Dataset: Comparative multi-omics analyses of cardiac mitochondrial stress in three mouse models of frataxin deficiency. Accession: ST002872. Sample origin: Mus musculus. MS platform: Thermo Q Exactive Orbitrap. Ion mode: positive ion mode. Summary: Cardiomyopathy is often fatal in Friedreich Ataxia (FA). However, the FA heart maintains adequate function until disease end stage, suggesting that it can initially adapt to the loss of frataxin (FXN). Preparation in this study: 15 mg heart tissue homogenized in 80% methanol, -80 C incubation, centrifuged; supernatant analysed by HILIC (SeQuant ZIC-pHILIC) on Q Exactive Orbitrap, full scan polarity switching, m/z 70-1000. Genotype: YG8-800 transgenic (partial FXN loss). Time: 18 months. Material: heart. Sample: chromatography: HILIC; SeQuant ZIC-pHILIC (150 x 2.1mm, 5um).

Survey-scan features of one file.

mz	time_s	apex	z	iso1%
732.091	729	9.0e4	-	-
376.144	729	5.6e4	-	-
292.113	729	3.5e4	-	-
386.061	729	3.1e4	-	-
582.060	730	1.5e5	1	16
255.064	730	1.1e5	-	-
381.100	730	8.3e4	-	-
187.071	730	8.1e4	-	-
771.166	730	7.6e4	-	-
467.153	730	6.3e4	-	-
508.170	730	6.2e4	-	-
384.056	730	6.1e4	-	-
191.010	730	5.7e4	-	-
754.073	730	5.5e4	-	-
209.021	730	5.5e4	-	-
227.102	730	4.5e4	-	-
191.101	730	3.0e4	-	-
176.055	731	1.2e5	-	-
269.074	731	7.4e4	-	-
138.022	731	2.9e4	-	-
261.119	732	8.8e4	-	-
497.056	732	8.1e4	-	-
600.050	732	7.5e4	-	-
337.171	732	7.3e4	-	-
406.038	732	5.1e4	-	-
339.070	732	4.8e4	-	-
130.097	732	3.0e4	-	-
184.027	734	1.9e5	-	-
353.061	734	1.2e5	-	-
987.108	734	5.6e4	-	-
315.058	734	5.4e4	-	-
315.079	734	5.1e4	-	-
622.032	734	5.0e4	-	-
285.120	734	4.9e4	-	-
466.062	734	4.8e4	-	-
198.037	734	4.2e4	-	-
309.165	734	3.9e4	-	-
771.114	734	3.5e4	-	-
120.055	734	3.5e4	-	-
216.014	735	5.1e4	-	-
97.028	735	4.3e4	-	-
383.084	735	3.9e4	-	-
234.025	736	1.4e5	-	-
270.148	736	3.8e4	-	-
257.089	737	4.4e5	1	8
423.130	737	3.6e5	1	12
423.078	737	2.0e5	-	-
293.097	737	1.8e5	-	-
213.040	737	1.0e5	-	-
536.078	737	7.2e4	-	-
347.024	737	6.9e4	-	-
195.016	737	4.7e4	-	-
327.028	737	3.9e4	-	-
213.015	737	3.2e4	-	-
774.052	737	3.2e4	-	-
210.076	737	2.9e4	-	-
639.071	739	5.2e5	1	17
205.154	739	2.9e5	1	9
342.069	739	2.7e5	1	12
752.072	739	1.9e5	1	26
661.053	739	7.2e4	-	-
290.020	739	5.6e4	-	-
194.032	739	4.0e4	-	-
250.092	739	3.7e4	-	-
559.106	739	3.5e4	-	-
287.100	739	3.0e4	-	-
95.005	739	2.9e4	-	-
428.060	740	2.7e5	-	-
569.055	740	1.6e5	1	15
322.073	740	1.3e5	-	-
732.076	740	9.8e4	1	23
428.075	740	8.8e4	-	-
213.094	740	8.1e4	-	-
194.048	740	7.5e4	-	-
168.069	740	4.6e4	-	-
279.093	740	3.7e4	-	-
996.084	740	3.7e4	-	-
130.122	740	3.4e4	-	-
152.037	740	3.2e4	-	-
183.061	740	3.0e4	-	-
125.090	740	3.0e4	-	-
639.123	741	3.3e5	1	20
214.099	741	1.4e5	1	15
278.087	741	1.1e5	-	-
510.027	741	1.1e5	-	-
506.013	741	9.9e4	-	-
95.006	741	4.5e4	-	-
465.991	741	4.2e4	-	-
615.153	742	1.9e5	1	22
389.131	742	1.4e5	-	-
491.032	742	1.2e5	1	25
212.087	742	1.2e5	-	-
199.180	742	8.2e4	-	-
136.056	742	6.9e4	-	-
97.028	742	6.8e4	-	-
107.007	742	6.0e4	-	-
684.254	742	3.9e4	-	-
212.077	742	3.6e4	-	-
296.097	743	1.9e5	-	-
877.046	743	1.6e5	1	41
206.077	743	1.4e5	-	-
451.021	743	8.5e4	1	32
215.094	743	6.0e4	-	-
263.087	743	5.8e4	-	-
159.113	743	5.4e4	-	-
286.068	743	3.7e4	-	-
225.071	743	3.5e4	-	-
684.118	743	3.1e4	-	-
262.068	745	1.1e5	-	-
338.076	745	9.9e4	-	-
668.077	745	8.0e4	-	-
672.071	745	7.3e4	-	-
163.116	745	5.0e4	-	-
227.115	745	4.7e4	-	-
386.231	745	4.4e4	-	-
427.980	745	3.3e4	-	-
154.050	745	3.2e4	-	-
222.055	745	3.2e4	-	-
273.147	746	1.0e5	-	-
288.064	746	4.7e4	-	-
255.064	747	1.2e5	-	-
246.109	747	1.0e5	-	-
335.073	747	9.9e4	-	-
775.098	747	3.9e4	-	-
458.181	748	2.6e5	1	19
625.115	748	2.4e5	1	24
347.149	748	1.4e5	-	-
874.096	748	9.4e4	1	31
472.000	748	8.0e4	-	-
422.035	748	7.6e4	-	-
382.100	748	5.5e4	-	-
237.054	748	3.1e4	-	-
158.117	748	3.0e4	-	-
484.275	750	9.6e4	1	29
630.070	750	9.4e4	-	-
188.055	750	7.9e4	-	-
405.009	750	5.4e4	-	-
716.179	750	3.4e4	-	-
300.191	750	3.4e4	-	-
136.067	751	5.5e4	-	-
469.049	751	5.4e4	-	-
136.057	751	4.7e4	-	-
632.147	751	4.3e4	-	-
612.180	751	3.6e4	-	-
415.174	751	2.9e4	-	-
164.056	752	2.2e5	-	-
136.056	752	8.3e4	-	-
142.086	752	8.1e4	-	-
323.108	752	5.5e4	-	-
284.694	752	3.8e4	-	-
227.100	752	3.2e4	-	-
266.088	753	1.3e5	-	-
248.090	753	9.6e4	-	-
706.065	753	4.5e4	-	-
547.996	753	4.2e4	-	-
164.008	753	3.7e4	-	-
443.047	753	3.2e4	-	-
199.107	753	3.0e4	-	-
371.036	755	2.9e5	1	11
776.082	755	1.9e5	1	23
168.065	755	1.7e5	-	-
229.083	755	9.4e4	-	-
697.100	755	5.4e4	-	-
248.077	755	4.9e4	-	-
195.003	755	3.8e4	-	-
264.072	755	3.5e4	-	-
490.073	755	3.1e4	-	-
191.066	756	3.7e5	-	-
144.065	756	3.0e5	-	-
226.038	756	2.7e5	-	-
221.077	756	8.9e4	-	-
208.027	756	7.4e4	-	-
666.929	756	6.3e4	-	-
344.085	756	5.2e4	-	-
745.912	756	5.1e4	-	-
248.020	756	4.6e4	-	-
488.003	756	4.6e4	-	-
425.036	756	3.8e4	-	-
146.980	757	2.1e5	-	-
126.055	757	1.9e5	-	-
447.031	757	9.2e4	-	-
526.013	757	6.5e4	-	-
444.031	757	4.5e4	-	-
767.893	757	3.6e4	-	-
350.074	757	3.3e4	-	-
119.035	757	3.1e4	-	-
177.088	757	2.9e4	-	-
134.045	758	2.0e5	-	-
221.149	758	1.1e5	-	-
346.040	758	8.1e4	-	-
97.028	758	6.9e4	-	-
294.937	758	6.1e4	-	-
231.026	758	6.0e4	-	-
330.129	758	5.7e4	-	-
213.015	758	5.6e4	-	-
392.914	758	5.1e4	-	-
248.052	758	5.1e4	-	-
567.969	758	5.1e4	-	-
409.941	758	4.9e4	-	-
253.008	758	4.8e4	-	-
